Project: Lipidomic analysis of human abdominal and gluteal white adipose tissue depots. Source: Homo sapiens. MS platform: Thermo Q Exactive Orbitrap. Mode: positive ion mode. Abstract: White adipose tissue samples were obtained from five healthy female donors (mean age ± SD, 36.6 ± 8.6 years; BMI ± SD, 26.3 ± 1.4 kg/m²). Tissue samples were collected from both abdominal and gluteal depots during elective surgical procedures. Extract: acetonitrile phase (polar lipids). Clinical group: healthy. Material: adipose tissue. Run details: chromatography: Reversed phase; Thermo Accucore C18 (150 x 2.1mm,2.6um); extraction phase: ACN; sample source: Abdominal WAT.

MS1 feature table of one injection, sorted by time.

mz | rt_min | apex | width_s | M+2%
444.333 | 0.27 | 2.0e4 | 32 | -
332.949 | 0.32 | 2.5e4 | 32 | -
334.223 | 0.45 | 2.2e4 | 19 | -
344.280 | 0.45 | 1.7e4 | 21 | -
311.186 | 0.50 | 2.4e4 | 16 | -
401.175 | 0.50 | 2.3e4 | 27 | -
372.167 | 0.50 | 1.8e4 | 16 | -
360.275 | 0.50 | 1.7e4 | 21 | -
288.181 | 0.54 | 2.1e4 | 24 | -
284.170 | 0.54 | 1.9e4 | 24 | -
458.879 | 0.54 | 1.9e4 | 21 | -
513.845 | 0.68 | 2.2e4 | 16 | -
598.506 | 0.68 | 1.9e4 | 11 | -
420.886 | 0.76 | 6.3e5 | 11 | -
352.898 | 0.76 | 5.4e5 | 8 | -
294.940 | 0.76 | 4.7e5 | 13 | -
258.207 | 0.76 | 3.3e5 | 11 | -
513.341 | 0.76 | 2.5e5 | 11 | -
343.132 | 0.76 | 1.9e5 | 18 | -
328.212 | 0.81 | 4.7e5 | 11 | -
498.902 | 0.81 | 4.7e5 | 13 | -
286.202 | 0.81 | 4.4e5 | 11 | -
488.874 | 0.81 | 3.4e5 | 16 | -
429.236 | 0.81 | 3.4e5 | 11 | -
611.392 | 0.81 | 3.3e5 | 16 | -
574.287 | 0.81 | 2.6e5 | 11 | -
469.314 | 0.81 | 1.9e5 | 16 | -
284.220 | 0.85 | 4.7e5 | 8 | -
260.186 | 0.85 | 4.0e5 | 11 | -
257.137 | 0.85 | 2.7e5 | 13 | -
857.465 | 0.85 | 2.3e5 | 11 | -
271.153 | 0.85 | 1.9e5 | 21 | -
514.877 | 0.85 | 1.5e5 | 13 | -
838.543 | 0.89 | 6.2e5 | 16 | -
314.233 | 0.89 | 4.4e5 | 13 | -
295.196 | 0.89 | 3.7e5 | 27 | -
261.222 | 0.89 | 3.4e5 | 16 | -
267.157 | 0.89 | 3.2e5 | 16 | -
315.179 | 0.89 | 3.1e5 | 16 | -
285.168 | 0.89 | 2.7e5 | 8 | -
